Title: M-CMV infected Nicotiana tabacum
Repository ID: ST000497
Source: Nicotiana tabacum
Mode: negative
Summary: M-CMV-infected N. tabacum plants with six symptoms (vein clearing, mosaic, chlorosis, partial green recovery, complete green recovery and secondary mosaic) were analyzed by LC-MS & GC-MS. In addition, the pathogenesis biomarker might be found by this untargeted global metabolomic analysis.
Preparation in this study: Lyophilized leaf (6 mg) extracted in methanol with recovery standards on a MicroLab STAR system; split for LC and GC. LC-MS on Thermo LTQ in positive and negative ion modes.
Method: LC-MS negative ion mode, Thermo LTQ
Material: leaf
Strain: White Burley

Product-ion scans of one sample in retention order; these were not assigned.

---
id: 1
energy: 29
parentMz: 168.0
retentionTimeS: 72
mz: [123.9,147.8,149.0,117.9,123.0,134.9,139.0,168.1,115.8]
ab: [100,73,2,2,2,2,2,2,1]

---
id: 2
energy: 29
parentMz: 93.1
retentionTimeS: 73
mz: [92.8]
ab: [100]

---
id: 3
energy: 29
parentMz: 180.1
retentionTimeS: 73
mz: [162.9,179.9,118.9,135.9,92.9,163.9,160.9,142.9,88.7,161.9,71.7,106.8,134.9]
ab: [100,35,14,13,12,8,7,4,3,2,2,2,1]

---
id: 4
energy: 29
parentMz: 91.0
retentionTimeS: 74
mz: [90.7,72.0,58.9]
ab: [100,1,1]

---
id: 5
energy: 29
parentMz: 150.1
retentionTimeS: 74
mz: [150.0,132.8,133.9,106.8,130.9,99.8,121.9,135.9]
ab: [100,67,5,3,2,1,1,1]

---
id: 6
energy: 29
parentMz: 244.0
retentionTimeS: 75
mz: [225.8,118.0,163.9,95.7,227.0,198.0,183.8,159.0,109.9,162.1,181.9,119.0,183.0,165.0,80.8,111.9,172.0,108.8,200.1,79.7,110.9,152.9]
ab: [100,70,62,50,13,11,10,7,7,6,6,5,5,4,3,3,3,3,3,2,2,1]

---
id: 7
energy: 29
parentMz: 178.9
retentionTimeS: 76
mz: [162.8,134.7,160.8,142.9,88.8,118.8,86.7,136.0,130.9,148.9,92.8,112.8,106.7,178.9,100.9,160.1,125.0,133.2,151.0,70.7,149.9,106.0]
ab: [100,92,80,62,44,43,18,15,15,11,10,7,6,4,4,4,3,3,3,3,3,2]

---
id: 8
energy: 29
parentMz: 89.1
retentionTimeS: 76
mz: [88.7,87.8]
ab: [100,25]

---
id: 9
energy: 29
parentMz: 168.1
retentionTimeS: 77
mz: [123.9,147.9,149.0,139.1,124.8,150.0,121.3,141.0,140.0,122.0,134.8,168.0,103.8,137.9,116.8,108.8,137.0,151.0,152.0]
ab: [100,66,9,5,4,3,3,3,2,2,2,2,2,2,2,2,1,1,1]

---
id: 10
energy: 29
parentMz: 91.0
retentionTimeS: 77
mz: [90.7]
ab: [100]

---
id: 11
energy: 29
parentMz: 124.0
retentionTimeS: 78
mz: [61.6,79.8,123.8,104.8,79.1,103.8,92.8,105.9,60.8,91.8,120.9]
ab: [100,51,38,13,13,8,6,3,3,2,1]

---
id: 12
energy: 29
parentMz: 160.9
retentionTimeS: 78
mz: [116.9,100.8,132.9,130.8,161.0,72.8,112.8,142.9,88.8,96.7,114.8,58.8,86.8,102.9,98.8,113.9,84.9,82.8,70.7,129.8,88.2,124.9]
ab: [100,26,26,25,15,14,11,10,10,7,5,5,4,3,3,3,2,2,2,2,2,1]

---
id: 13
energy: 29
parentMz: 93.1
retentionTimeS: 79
mz: [92.7]
ab: [100]

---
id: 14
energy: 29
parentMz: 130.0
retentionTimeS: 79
mz: [129.9,84.9]
ab: [100,1]

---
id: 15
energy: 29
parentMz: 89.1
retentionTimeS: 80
mz: [88.8,58.9]
ab: [100,1]

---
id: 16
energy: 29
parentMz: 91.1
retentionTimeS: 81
mz: [90.7,60.9,72.0,76.9]
ab: [100,1,1,1]

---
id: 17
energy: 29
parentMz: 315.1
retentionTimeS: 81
mz: [152.8,151.9,164.8,225.0,108.9,163.0,153.8,150.9,107.8,195.0,207.0,179.0,180.9,120.9,177.1,219.0,123.0,237.1,193.0]
ab: [100,29,13,8,7,7,5,5,4,4,3,3,2,2,1,1,1,1,1]

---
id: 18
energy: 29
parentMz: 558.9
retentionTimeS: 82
mz: [315.0]
ab: [100]

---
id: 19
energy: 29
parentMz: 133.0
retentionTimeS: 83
mz: [132.9]
ab: [100]

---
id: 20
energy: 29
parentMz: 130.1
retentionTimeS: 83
mz: [129.8]
ab: [100]

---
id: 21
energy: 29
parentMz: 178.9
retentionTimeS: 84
mz: [132.9,160.9,142.8,134.7,118.9,88.8,130.8,148.9,112.8,106.5,86.9,100.9,162.9,179.1,159.1]
ab: [100,25,20,19,12,11,6,5,4,3,3,2,2,2,1]

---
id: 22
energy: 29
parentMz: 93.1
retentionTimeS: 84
mz: [92.7,72.9,59.9]
ab: [100,1,1]

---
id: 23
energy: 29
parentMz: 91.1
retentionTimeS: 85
mz: [90.7,89.9]
ab: [100,8]

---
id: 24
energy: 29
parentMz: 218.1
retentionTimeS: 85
mz: [87.8,145.9]
ab: [100,6]

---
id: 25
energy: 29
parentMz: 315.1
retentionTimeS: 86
mz: [152.8,153.8,108.9,150.9]
ab: [100,8,5,1]

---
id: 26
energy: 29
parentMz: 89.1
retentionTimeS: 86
mz: [88.8,87.8]
ab: [100,31]

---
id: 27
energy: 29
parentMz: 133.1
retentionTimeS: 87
mz: [132.9,114.9]
ab: [100,1]

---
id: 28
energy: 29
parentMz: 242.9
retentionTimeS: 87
mz: [170.9,162.8,96.8,172.0,199.9,163.9,214.9]
ab: [100,94,6,3,3,3,1]

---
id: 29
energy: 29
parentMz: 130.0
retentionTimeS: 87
mz: [129.9]
ab: [100]

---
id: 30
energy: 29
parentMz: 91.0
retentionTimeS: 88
mz: [90.7,71.9]
ab: [100,1]

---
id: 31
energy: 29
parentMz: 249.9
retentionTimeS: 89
mz: [205.9,205.1,136.8,176.9,231.1]
ab: [100,9,4,2,1]

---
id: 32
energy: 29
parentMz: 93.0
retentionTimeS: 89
mz: [92.8,91.9]
ab: [100,5]

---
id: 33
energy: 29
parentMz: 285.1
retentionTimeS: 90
mz: [241.1,250.2,198.2,267.1,180.3,224.1]
ab: [100,2,1,1,1,1]

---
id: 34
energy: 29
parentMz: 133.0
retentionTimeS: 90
mz: [132.9,114.9]
ab: [100,1]

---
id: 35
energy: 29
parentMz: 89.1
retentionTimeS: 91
mz: [88.8,74.9,75.9]
ab: [100,1,1]

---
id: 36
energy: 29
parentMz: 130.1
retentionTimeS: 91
mz: [129.9,84.8,82.9,110.9]
ab: [100,2,1,1]

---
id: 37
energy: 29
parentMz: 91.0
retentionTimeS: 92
mz: [90.8,70.9,76.9,72.9]
ab: [100,1,1,1]

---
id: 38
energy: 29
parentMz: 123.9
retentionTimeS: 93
mz: [61.8,79.6,123.9,104.8,104.0,105.9,91.9,59.7,61.2,92.9,78.2,90.9,97.0,102.8,68.5]
ab: [100,82,56,27,9,7,7,5,5,4,3,3,1,1,1]

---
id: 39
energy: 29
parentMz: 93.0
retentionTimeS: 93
mz: [92.8,59.9]
ab: [100,1]

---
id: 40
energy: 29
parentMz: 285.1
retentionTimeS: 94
mz: [152.9,151.8,153.9,164.8,108.9,150.8,224.9,162.8,107.9,240.9]
ab: [100,16,8,5,5,3,3,3,2,1]

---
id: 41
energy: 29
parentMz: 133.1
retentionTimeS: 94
mz: [132.9,114.9]
ab: [100,2]

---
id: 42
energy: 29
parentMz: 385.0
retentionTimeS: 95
mz: [222.9,300.0]
ab: [100,1]

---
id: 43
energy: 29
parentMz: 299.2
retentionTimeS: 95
mz: [136.8,92.9]
ab: [100,1]

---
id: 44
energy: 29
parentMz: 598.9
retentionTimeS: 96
mz: [299.0]
ab: [100]

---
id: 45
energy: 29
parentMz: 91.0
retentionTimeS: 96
mz: [90.8,60.0]
ab: [100,1]

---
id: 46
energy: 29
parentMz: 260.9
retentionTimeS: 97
mz: [217.1,175.1,243.1,136.8,168.9,172.9]
ab: [100,44,3,2,2,1]

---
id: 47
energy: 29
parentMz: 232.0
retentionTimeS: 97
mz: [214.1,186.1,215.1,128.9,187.1,185.0]
ab: [100,34,9,4,2,1]

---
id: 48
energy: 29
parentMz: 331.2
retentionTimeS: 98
mz: [313.1,168.0,168.8,124.8,167.1,314.2,211.0,150.0,181.1,223.0,287.1,192.9,151.0,179.0,241.1,170.0,136.9,122.9,138.8,123.8]
ab: [100,71,25,19,15,15,9,6,4,3,3,2,2,2,2,2,2,2,1,1]

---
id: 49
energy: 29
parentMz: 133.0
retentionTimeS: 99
mz: [132.9,115.0]
ab: [100,2]

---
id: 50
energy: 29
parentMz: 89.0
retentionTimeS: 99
mz: [88.8,74.9,58.9]
ab: [100,1,1]

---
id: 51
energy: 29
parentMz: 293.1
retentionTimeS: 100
mz: [130.9,173.0,112.9,118.8,131.9,100.7,179.8,88.8,143.0,178.8,84.8,203.0,185.0,126.9,249.1,114.9,160.9,248.3]
ab: [100,10,7,6,6,5,3,2,2,2,2,1,1,1,1,1,1,1]

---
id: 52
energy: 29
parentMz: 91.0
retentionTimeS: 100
mz: [90.9,59.9]
ab: [100,1]

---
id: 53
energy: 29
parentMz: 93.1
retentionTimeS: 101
mz: [92.7,73.0,59.9,62.0]
ab: [100,1,1,1]

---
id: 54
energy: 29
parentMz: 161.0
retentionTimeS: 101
mz: [116.8,130.8,100.8,132.8,112.7,160.9,142.7,88.8,72.8,98.6,58.7,84.9,86.8,114.8,96.8,82.8,113.7,70.8,102.9,134.0,80.9]
ab: [100,30,28,26,15,13,10,9,9,6,6,5,5,4,3,3,3,2,2,1,1]

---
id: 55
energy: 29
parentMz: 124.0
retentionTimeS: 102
mz: [61.6,79.7,123.7,104.9,79.0,91.9,92.7,103.7,60.9,59.8,105.9,96.9,74.3]
ab: [100,64,49,30,17,9,9,8,8,6,4,2,1]

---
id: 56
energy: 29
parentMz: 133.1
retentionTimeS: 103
mz: [132.9,115.0]
ab: [100,3]

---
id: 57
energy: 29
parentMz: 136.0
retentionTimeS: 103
mz: [135.8,116.9,105.9,91.1]
ab: [100,1,1,1]

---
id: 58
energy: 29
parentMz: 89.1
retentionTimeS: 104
mz: [74.8]
ab: [100]

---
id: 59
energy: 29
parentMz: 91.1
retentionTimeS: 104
mz: [90.6]
ab: [100]

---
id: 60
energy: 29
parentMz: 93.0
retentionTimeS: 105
mz: [92.8,59.9,62.0]
ab: [100,1,1]

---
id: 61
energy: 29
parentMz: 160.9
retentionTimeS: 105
mz: [116.8,130.9,100.8,132.9,112.9,88.9,142.6,160.9,72.9,96.9,114.9,132.3,82.8,58.8,98.9,113.9,84.7,86.8,130.0,124.7,70.8,140.9]
ab: [100,40,38,28,21,16,15,14,14,11,9,7,6,6,5,5,5,4,4,4,3,3]

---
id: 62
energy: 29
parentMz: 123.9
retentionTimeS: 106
mz: [61.7,123.9,79.8,104.9,104.0,79.1,106.0,93.0,91.9,59.7,94.4,78.0,58.9,95.1]
ab: [100,56,56,37,14,13,6,6,5,4,3,2,1,1]

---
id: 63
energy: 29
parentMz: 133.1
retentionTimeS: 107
mz: [132.9,114.8]
ab: [100,3]
